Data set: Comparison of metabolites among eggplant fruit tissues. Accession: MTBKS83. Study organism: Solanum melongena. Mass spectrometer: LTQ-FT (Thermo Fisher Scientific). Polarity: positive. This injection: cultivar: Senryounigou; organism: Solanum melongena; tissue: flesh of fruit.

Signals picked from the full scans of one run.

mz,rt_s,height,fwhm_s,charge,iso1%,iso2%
379.048,1107,3.9e2,22,-,-,-
441.126,1109,7.7e2,11,-,-,-
610.298,1109,7.3e2,31,-,-,-
551.854,1112,1.6e3,23,-,-,-
376.019,1112,1.5e3,17,-,-,-
737.192,1112,4.7e2,17,-,-,-
811.918,1115,1.9e3,39,-,-,-
1118.646,1115,8.8e2,50,-,-,-
705.166,1118,1.8e3,8,-,-,-
378.016,1118,1.7e3,145,-,-,-
1118.862,1118,8.5e2,48,-,-,-
811.396,1118,5.6e2,61,-,-,-
1120.753,1120,9.7e2,14,-,-,-
1139.710,1120,5.6e2,23,-,-,-
266.228,1120,5.1e2,34,-,-,-
609.218,1120,4.2e2,11,-,-,-
385.119,1123,1.8e3,12,-,-,-
385.124,1123,1.4e3,17,-,-,-
691.165,1123,1.2e3,82,-,-,-
610.310,1123,6.4e2,31,-,-,-
1119.692,1126,1.1e3,53,-,-,-
1123.707,1126,9.2e2,36,-,-,-
610.299,1126,6.4e2,17,-,-,-
810.393,1130,1.4e3,114,2,108,-
1101.824,1130,9.5e2,102,-,-,-
382.029,1130,8.2e2,42,-,-,-
235.189,1130,7.9e2,20,-,-,-
224.186,1132,7.2e2,34,-,-,-
405.448,1135,9.1e2,28,-,-,-
376.019,1138,1.8e3,31,-,-,-
1120.783,1138,6.0e2,31,-,-,-
1120.697,1138,4.4e2,19,-,-,-
1119.555,1140,7.2e2,40,-,-,-
1132.739,1140,6.5e2,39,-,-,-
391.276,1140,6.1e2,83,-,-,-
1069.619,1143,2.6e3,8,-,-,-
1069.419,1143,1.5e3,11,-,-,-
1494.738,1143,1.5e3,27,-,-,-
1102.619,1143,1.3e3,36,-,-,-
405.197,1143,1.2e3,47,-,-,-
610.270,1143,1.2e3,64,-,-,-
811.464,1143,8.7e2,83,-,-,-
811.329,1143,7.3e2,44,-,-,-
1101.863,1143,6.6e2,25,-,-,-
380.015,1143,5.5e2,30,-,-,-
379.044,1143,5.2e2,24,-,-,-
540.615,1145,1.7e3,24,3,138,-
610.247,1145,7.0e2,78,-,-,-
458.129,1148,2.7e3,11,-,-,-
625.251,1148,5.5e2,44,-,-,-
236.184,1154,2.1e3,87,-,-,-
691.331,1154,2.0e3,21,-,-,-
707.149,1154,1.4e3,11,-,-,-
541.281,1156,1.5e3,72,-,-,-
822.307,1156,7.9e2,16,-,-,-
1118.850,1159,7.4e2,40,-,-,-
376.011,1159,6.1e2,59,-,-,-
1123.639,1159,5.5e2,30,-,-,-
1118.773,1162,1.4e3,19,-,-,-
266.234,1162,1.2e3,34,-,-,-
1139.614,1170,8.1e2,16,-,-,-
1123.736,1170,7.6e2,19,-,-,-
810.984,1170,5.8e2,24,-,-,-
188.018,1173,6.1e2,34,-,-,-
391.295,1173,5.8e2,37,-,-,-
721.198,1175,2.0e3,29,-,-,-
376.019,1175,1.7e3,45,-,-,-
610.211,1175,9.3e2,32,-,-,-
339.103,1175,7.8e2,12,-,-,-
236.180,1175,6.4e2,21,-,-,-
442.253,1177,2.5e3,7,-,-,-
266.232,1177,1.9e3,20,-,-,-
829.395,1177,1.6e3,17,-,-,-
1118.639,1177,1.4e3,111,-,-,-
198.185,1180,1.2e3,131,-,-,-
224.186,1180,7.4e2,55,-,-,-
810.481,1180,5.4e2,26,-,-,-
1140.745,1182,8.8e2,28,-,-,-
380.024,1182,7.8e2,92,-,-,-
1139.741,1185,5.5e2,34,-,-,-
249.206,1188,1.6e3,81,-,-,-
1123.704,1188,1.1e3,26,-,-,-
609.320,1188,7.8e2,59,-,-,-
377.033,1190,6.5e2,52,-,-,-
810.393,1193,1.4e3,110,-,-,-
610.234,1193,9.4e2,37,-,-,-
236.179,1193,5.5e2,21,-,-,-
541.282,1196,1.4e3,42,-,-,-
376.053,1196,8.1e2,71,-,-,-
1103.753,1196,5.6e2,34,-,-,-
625.249,1196,5.2e2,21,-,-,-
610.299,1199,1.2e3,143,-,-,-
1119.602,1199,9.5e2,15,-,-,-
1139.699,1199,8.0e2,42,1,100,-
198.185,1201,9.9e2,37,-,-,-
724.231,1201,6.0e2,24,-,-,-
377.041,1204,1.7e3,49,-,-,-
707.132,1204,1.2e3,31,-,-,-
724.173,1204,8.2e2,23,-,-,-
378.056,1204,6.3e2,39,-,-,-
188.017,1204,6.0e2,62,-,-,-
369.132,1206,2.4e3,12,1,26,-
184.557,1206,2.3e3,12,-,-,-
391.288,1206,1.9e3,26,-,-,-
1494.744,1206,1.3e3,41,-,-,-
707.149,1206,1.3e3,20,-,-,-
1124.709,1206,8.8e2,46,-,-,-
380.016,1206,6.8e2,15,-,-,-
707.204,1206,6.4e2,24,-,-,-
379.046,1206,4.5e2,39,-,-,-
1139.615,1208,1.0e3,127,1,83,-
224.186,1211,8.2e2,17,-,-,-
1101.499,1211,5.1e2,18,-,-,-
376.019,1213,2.0e3,28,-,-,-
378.016,1213,1.8e3,35,-,-,-
1119.775,1213,1.4e3,28,-,-,-
380.022,1213,9.9e2,92,-,-,-
117.589,1213,6.7e2,47,-,-,-
380.048,1213,4.6e2,10,-,-,-
540.612,1216,2.4e3,89,-,-,-
611.288,1216,1.2e3,152,-,-,-
378.029,1219,1.5e3,202,-,-,-
610.212,1219,6.7e2,45,-,-,-
720.178,1222,2.3e3,14,-,-,-
511.087,1222,1.8e3,14,-,-,-
1120.694,1222,7.2e2,19,-,-,-
626.280,1224,1.0e3,52,-,-,-
1102.539,1224,7.2e2,27,-,-,-
304.647,1227,6.2e2,19,-,-,-
378.006,1227,4.7e2,32,-,-,-
266.232,1230,1.5e3,64,-,-,-
249.206,1230,1.4e3,43,-,-,-
721.197,1230,1.4e3,16,-,-,-
235.177,1233,2.0e3,103,-,-,-
1139.699,1233,1.1e3,37,1,71,-
392.288,1233,6.5e2,22,-,-,-
1118.598,1235,1.1e3,94,-,-,-
810.483,1235,8.2e2,66,-,-,-
551.342,1235,7.6e2,59,-,-,-
811.352,1235,7.4e2,16,-,-,-
379.031,1235,6.6e2,40,-,-,-
1124.709,1238,1.1e3,26,-,-,-
380.027,1238,8.2e2,116,-,-,-
559.353,1238,8.1e2,42,-,-,-
377.032,1238,7.2e2,27,-,-,-
1120.821,1238,6.1e2,29,-,-,-
609.267,1241,2.2e3,290,-,-,-
1119.694,1241,1.9e3,26,-,-,-
1141.660,1241,1.7e3,69,-,-,-
304.634,1241,1.6e3,145,-,-,-
470.358,1241,1.2e3,13,-,-,-
405.197,1241,1.1e3,37,-,-,-
1125.681,1241,9.2e2,94,-,-,-
559.342,1241,6.3e2,18,-,-,-
1146.693,1241,5.7e2,21,-,-,-
188.017,1243,9.3e2,35,-,-,-
188.017,1243,6.5e2,56,-,-,-
540.593,1243,6.2e2,56,-,-,-
377.049,1243,5.1e2,26,-,-,-
1118.773,1246,2.5e3,21,-,-,-
1123.703,1246,1.9e3,21,-,-,-
235.173,1246,1.3e3,29,-,-,-
1119.642,1246,9.4e2,115,-,-,-
1139.562,1246,7.9e2,43,-,-,-
610.234,1248,9.5e2,61,-,-,-
266.227,1248,7.6e2,40,-,-,-
1103.751,1251,8.1e2,34,-,-,-
324.207,1254,9.0e2,16,-,-,-
810.984,1254,7.3e2,51,-,-,-
1147.761,1256,1.7e3,104,-,-,-
1102.787,1256,1.4e3,109,-,-,-
811.354,1256,6.4e2,16,-,-,-
378.016,1259,1.9e3,29,-,-,-
236.185,1259,1.0e3,24,-,-,-
811.463,1259,9.7e2,76,-,-,-
1118.552,1259,8.8e2,161,-,-,-
405.448,1259,7.3e2,32,-,-,-
1104.709,1261,1.1e3,150,-,-,-
610.310,1261,7.2e2,66,-,-,-
1123.514,1264,5.3e2,16,-,-,-
380.012,1264,4.5e2,31,-,-,-
249.206,1267,1.2e3,8,-,-,-
1133.742,1267,1.0e3,26,-,-,-
382.029,1270,1.2e3,16,-,-,-
610.247,1270,7.2e2,21,-,-,-
552.355,1270,6.7e2,21,-,-,-
1077.341,1272,2.6e3,18,1,65,-
1078.410,1272,2.5e3,28,-,-,-
198.185,1272,1.0e3,61,-,-,-
235.186,1272,1.0e3,60,-,-,-
1139.744,1272,8.7e2,47,-,-,-
378.053,1272,8.0e2,29,-,-,-
897.675,1275,2.6e3,13,-,-,-
1242.930,1275,2.5e3,23,-,-,-
897.843,1275,2.3e3,21,-,-,-
950.596,1275,1.8e3,13,-,-,-
1494.761,1275,1.5e3,50,-,-,-
810.349,1275,1.5e3,118,-,-,-
1009.919,1275,1.3e3,29,-,-,-
850.532,1275,1.2e3,10,-,-,-
